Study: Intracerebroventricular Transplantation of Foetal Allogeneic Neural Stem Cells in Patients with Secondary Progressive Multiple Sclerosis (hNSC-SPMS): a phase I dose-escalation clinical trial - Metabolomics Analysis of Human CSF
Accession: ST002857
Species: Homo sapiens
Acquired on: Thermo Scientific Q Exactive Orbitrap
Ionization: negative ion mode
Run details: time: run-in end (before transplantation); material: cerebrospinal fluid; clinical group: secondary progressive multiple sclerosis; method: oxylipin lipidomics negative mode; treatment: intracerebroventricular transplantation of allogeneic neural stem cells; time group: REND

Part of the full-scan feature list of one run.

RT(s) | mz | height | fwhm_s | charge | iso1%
147 | 236.0962 | 2.6e4 | 3 | - | -
147 | 355.9690 | 2.3e4 | 2 | - | -
148 | 289.1660 | 3.2e4 | 3 | - | -
148 | 167.1069 | 2.1e4 | 5 | - | -
148 | 223.0944 | 2.1e4 | 7 | - | -
148 | 201.1128 | 1.5e5 | 11 | - | -
148 | 301.0060 | 1.8e5 | 3 | - | -
148 | 302.0055 | 3.7e4 | 3 | - | -
149 | 285.0898 | 3.2e4 | 2 | - | -
149 | 282.9949 | 2.8e4 | 7 | - | -
149 | 303.0029 | 2.6e4 | 2 | - | -
149 | 290.9406 | 2.3e4 | 71 | - | -
149 | 309.1345 | 2.1e4 | 2 | - | -
149 | 375.0248 | 2.5e4 | 9 | - | -
150 | 228.1603 | 2.2e5 | 3 | 1 | 12
150 | 303.9890 | 1.5e5 | 72 | - | -
150 | 159.1018 | 8.6e4 | 6 | - | -
150 | 335.9167 | 2.2e4 | 58 | - | -
150 | 239.1288 | 2.7e4 | 14 | - | -
151 | 300.0257 | 1.1e5 | 3 | - | -
151 | 301.0235 | 7.2e4 | 4 | - | -
151 | 367.0141 | 2.4e4 | 2 | - | -
151 | 353.0140 | 2.3e4 | 3 | - | -
152 | 221.9830 | 2.8e4 | 69 | - | -
153 | 225.9153 | 2.8e4 | 67 | - | -
153 | 257.1759 | 3.2e4 | 133 | - | -
154 | 118.9256 | 5.2e4 | 3 | - | -
154 | 437.1984 | 3.5e4 | 2 | - | -
155 | 237.0439 | 3.5e4 | 4 | - | -
155 | 187.1333 | 5.6e4 | 79 | - | -
155 | 417.2134 | 4.6e4 | 6 | - | -
155 | 164.9303 | 2.3e4 | 63 | - | -
155 | 178.9770 | 1.1e5 | 72 | - | -
155 | 287.1505 | 2.9e4 | 10 | - | -
156 | 130.9826 | 3.7e4 | 146 | - | -
156 | 161.0124 | 3.0e4 | 85 | - | -
156 | 152.0344 | 2.1e4 | 18 | - | -
157 | 487.2552 | 5.3e4 | 5 | 1 | 33
157 | 367.1588 | 4.2e4 | 2 | - | -
158 | 118.9256 | 5.4e4 | 4 | - | -
158 | 271.1555 | 5.4e4 | 8 | - | -
158 | 180.9232 | 2.3e4 | 82 | - | -
159 | 371.1900 | 9.1e4 | 2 | - | -
159 | 297.1474 | 5.8e4 | 2 | - | -
159 | 152.9672 | 3.5e4 | 2 | - | -
159 | 287.0447 | 3.2e5 | 2 | - | -
159 | 242.0378 | 2.2e5 | 2 | 1 | 12
159 | 211.0460 | 1.9e5 | 2 | - | -
159 | 243.0358 | 1.7e5 | 2 | - | -
159 | 168.9986 | 1.1e5 | 2 | - | -
159 | 151.9875 | 5.3e4 | 2 | - | -
159 | 118.9256 | 4.8e4 | 2 | - | -
159 | 288.0439 | 4.7e4 | 3 | - | -
159 | 277.0159 | 4.3e4 | 2 | - | -
159 | 385.9619 | 3.6e4 | 2 | - | -
159 | 152.9846 | 3.6e4 | 2 | - | -
159 | 365.9039 | 3.4e4 | 2 | - | -
159 | 289.0414 | 3.3e4 | 2 | - | -
159 | 485.9778 | 2.6e4 | 2 | - | -
159 | 343.9620 | 2.4e4 | 3 | - | -
159 | 213.0253 | 2.3e4 | 2 | - | -
159 | 340.9640 | 2.2e4 | 2 | - | -
160 | 387.1485 | 1.0e5 | 2 | - | -
160 | 389.1455 | 3.5e4 | 2 | - | -
161 | 253.9551 | 5.2e4 | 64 | - | -
161 | 118.9255 | 4.9e4 | 2 | - | -
161 | 355.1767 | 4.5e4 | 2 | - | -
161 | 127.0388 | 3.0e4 | 9 | - | -
162 | 339.9196 | 3.3e4 | 71 | - | -
162 | 170.8325 | 3.1e4 | 81 | - | -
163 | 235.9260 | 8.8e4 | 71 | - | -
163 | 339.1816 | 1.0e5 | 2 | 1 | 19
163 | 239.9030 | 3.9e4 | 70 | - | -
164 | 206.9723 | 3.8e4 | 68 | - | -
164 | 303.1816 | 3.5e4 | 3 | - | -
165 | 215.1286 | 1.1e5 | 10 | - | -
166 | 431.2290 | 1.0e5 | 7 | 1 | 23
166 | 245.0832 | 4.2e4 | 2 | - | -
166 | 139.0060 | 3.4e4 | 63 | - | -
166 | 127.0387 | 2.6e4 | 7 | - | -
166 | 197.1178 | 2.3e4 | 81 | - | -
166 | 453.2111 | 2.2e4 | 6 | - | -
166 | 249.9782 | 2.5e5 | 69 | - | -
166 | 180.9726 | 1.0e5 | 72 | - | -
166 | 353.1180 | 3.9e4 | 5 | - | -
166 | 175.9587 | 3.2e4 | 100 | - | -
167 | 166.0499 | 2.7e4 | 16 | - | -
168 | 310.1640 | 2.1e5 | 3 | 1 | 15
168 | 264.1583 | 7.1e4 | 3 | - | -
168 | 300.1350 | 5.7e4 | 3 | - | -
168 | 201.1491 | 3.4e4 | 40 | - | -
168 | 387.0977 | 3.1e4 | 20 | - | -
168 | 354.1905 | 2.5e4 | 2 | - | -
168 | 237.0439 | 3.9e4 | 3 | - | -
168 | 225.1494 | 3.8e4 | 4 | - | -
169 | 226.9868 | 7.9e4 | 5 | - | -
169 | 181.8968 | 2.6e4 | 63 | - | -
171 | 300.0257 | 1.7e5 | 2 | - | -
171 | 301.0235 | 1.3e5 | 2 | - | -
171 | 225.0074 | 1.2e5 | 3 | - | -
